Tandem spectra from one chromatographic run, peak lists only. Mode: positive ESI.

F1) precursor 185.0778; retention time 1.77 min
126.037 ... 277
148.968 ... 153
156.974 ... 89
162.007 ... 524
185.081 ... 999

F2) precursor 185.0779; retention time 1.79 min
84.043 ... 151
95.085 ... 124
104.959 ... 259
133.978 ... 272
134.978 ... 66
141.057 ... 166
162.011 ... 195
163.983 ... 58
166.986 ... 85
185.077 ... 999

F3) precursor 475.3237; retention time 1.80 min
181.070 ... 80
194.051 ... 88
225.074 ... 69
245.071 ... 105
249.157 ... 999
250.161 ... 248
379.442 ... 64
429.287 ... 70
448.758 ... 79
475.329 ... 81

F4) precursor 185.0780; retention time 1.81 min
119.089 ... 69
124.974 ... 123
142.964 ... 141
148.979 ... 98
160.974 ... 90
162.962 ... 76
166.966 ... 88
166.989 ... 70
185.079 ... 999

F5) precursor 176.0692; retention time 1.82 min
106.991 ... 42
113.071 ... 50
116.070 ... 60
132.043 ... 95
154.054 ... 200
156.959 ... 54
157.966 ... 65
159.969 ... 115
176.070 ... 999

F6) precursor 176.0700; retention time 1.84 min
132.047 ... 68
145.014 ... 29
154.059 ... 140
156.965 ... 31
157.086 ... 36
158.000 ... 48
158.956 ... 26
159.968 ... 42
164.981 ... 41
176.069 ... 999

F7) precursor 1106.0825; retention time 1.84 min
183.109 ... 67
185.080 ... 999
186.079 ... 56
285.179 ... 55
431.085 ... 44
714.859 ... 51
742.627 ... 29
943.993 ... 550
944.997 ... 131
945.074 ... 38

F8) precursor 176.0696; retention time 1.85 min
103.059 ... 43
132.041 ... 75
136.076 ... 40
137.011 ... 39
141.049 ... 68
154.058 ... 362
158.973 ... 40
159.035 ... 34
171.035 ... 49
176.069 ... 999

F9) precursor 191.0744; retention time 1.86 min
118.998 ... 225
138.050 ... 309
147.047 ... 130
149.005 ... 138
157.046 ... 173
160.060 ... 575
162.007 ... 469
167.019 ... 240
173.014 ... 142
191.076 ... 999

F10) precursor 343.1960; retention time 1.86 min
173.988 ... 205
181.103 ... 264
190.094 ... 207
214.122 ... 191
219.117 ... 291
242.151 ... 191
261.880 ... 235
288.072 ... 218
327.038 ... 203
343.195 ... 999

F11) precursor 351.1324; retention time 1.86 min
101.056 ... 597
171.121 ... 749
191.066 ... 826
219.062 ... 888
237.087 ... 597
237.156 ... 528
288.923 ... 597
307.101 ... 999
337.223 ... 625
349.140 ... 798

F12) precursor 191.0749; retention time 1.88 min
143.996 ... 102
147.056 ... 190
156.962 ... 128
160.056 ... 219
169.061 ... 120
170.070 ... 150
174.026 ... 138
174.969 ... 214
182.071 ... 163
191.076 ... 999

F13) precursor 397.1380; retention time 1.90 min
175.026 ... 29
189.045 ... 26
219.053 ... 78
233.079 ... 23
237.066 ... 47
263.080 ... 104
307.108 ... 129
351.133 ... 999
352.134 ... 149
353.134 ... 70

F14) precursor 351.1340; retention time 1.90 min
90.977 ... 460
150.104 ... 404
226.921 ... 509
265.091 ... 243
281.149 ... 243
307.107 ... 838
308.111 ... 273
317.146 ... 251
338.886 ... 329
349.149 ... 999

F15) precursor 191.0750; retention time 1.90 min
138.049 ... 161
147.050 ... 161
156.111 ... 105
160.054 ... 136
166.982 ... 95
169.062 ... 302
172.093 ... 105
174.052 ... 105
183.031 ... 118
191.077 ... 999

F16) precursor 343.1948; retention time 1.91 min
117.099 ... 224
119.071 ... 419
163.073 ... 142
175.094 ... 161
230.934 ... 198
281.161 ... 140
330.895 ... 203
341.245 ... 160
341.270 ... 180
343.197 ... 999

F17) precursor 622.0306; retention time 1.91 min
287.956 ... 137
371.967 ... 152
387.475 ... 141
441.297 ... 128
525.297 ... 191
526.319 ... 147
540.002 ... 206
585.111 ... 131
609.448 ... 172
622.024 ... 999

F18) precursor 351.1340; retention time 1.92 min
120.997 ... 64
206.083 ... 67
263.078 ... 104
281.099 ... 103
293.162 ... 67
307.110 ... 108
314.876 ... 59
338.878 ... 60
349.182 ... 75
351.139 ... 999

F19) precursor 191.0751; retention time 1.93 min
91.082 ... 111
127.073 ... 143
131.001 ... 109
143.998 ... 188
160.054 ... 123
162.014 ... 70
167.030 ... 155
168.069 ... 171
172.961 ... 120
191.073 ... 999

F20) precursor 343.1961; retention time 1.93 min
89.058 ... 214
119.069 ... 539
145.088 ... 201
163.110 ... 150
175.097 ... 238
181.110 ... 191
189.128 ... 205
217.099 ... 154
299.170 ... 218
343.196 ... 999

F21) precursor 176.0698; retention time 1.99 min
113.966 ... 10
123.039 ... 11
126.044 ... 14
132.044 ... 67
145.016 ... 14
146.055 ... 9
154.057 ... 166
163.027 ... 12
167.063 ... 9
176.070 ... 999

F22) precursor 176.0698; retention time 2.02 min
100.989 ... 11
101.027 ... 10
123.036 ... 13
132.044 ... 39
141.049 ... 45
144.102 ... 10
154.057 ... 228
156.974 ... 10
163.060 ... 14
176.070 ... 999

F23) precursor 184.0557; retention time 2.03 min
98.065 ... 242
131.976 ... 180
134.973 ... 162
141.959 ... 231
159.970 ... 999
160.077 ... 188
162.008 ... 316
165.050 ... 216
172.060 ... 201
177.976 ... 221

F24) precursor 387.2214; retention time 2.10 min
101.058 ... 91
119.075 ... 55
133.089 ... 50
145.087 ... 108
163.099 ... 94
181.108 ... 70
219.126 ... 92
351.129 ... 188
352.145 ... 58
387.222 ... 999

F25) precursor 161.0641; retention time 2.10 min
84.957 ... 91
102.968 ... 213
120.985 ... 170
125.984 ... 452
126.000 ... 145
138.992 ... 150
139.051 ... 269
141.958 ... 69
143.999 ... 386
161.067 ... 999

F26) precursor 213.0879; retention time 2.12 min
124.034 ... 26
139.039 ... 26
147.048 ... 26
157.953 ... 23
160.054 ... 151
169.060 ... 25
182.072 ... 57
188.970 ... 26
206.111 ... 23
213.089 ... 999

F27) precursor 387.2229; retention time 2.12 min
133.085 ... 94
145.088 ... 121
163.094 ... 109
175.094 ... 93
207.121 ... 166
225.128 ... 81
282.167 ... 49
325.181 ... 41
351.133 ... 159
387.224 ... 999

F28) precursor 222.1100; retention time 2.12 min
89.057 ... 88
153.036 ... 92
164.104 ... 35
204.075 ... 106
222.108 ... 999

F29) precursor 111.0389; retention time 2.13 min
82.026 ... 449
88.022 ... 666
96.007 ... 500
108.018 ... 999

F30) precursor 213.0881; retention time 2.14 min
111.074 ... 38
154.058 ... 87
160.056 ... 636
162.004 ... 38
167.066 ... 61
169.059 ... 38
182.070 ... 63
191.073 ... 47
204.085 ... 43
213.089 ... 999

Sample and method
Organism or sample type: Homo sapiens
MS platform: maXis
Preparation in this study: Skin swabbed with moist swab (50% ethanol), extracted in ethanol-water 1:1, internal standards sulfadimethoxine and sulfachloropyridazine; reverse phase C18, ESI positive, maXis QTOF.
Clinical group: healthy
Method: C18 reverse phase, ESI positive, maXis
Material: facial skin swab
Extract: ethanol-water 1:1
Data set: Shiseido skin samples
Tags: skin, beauty products
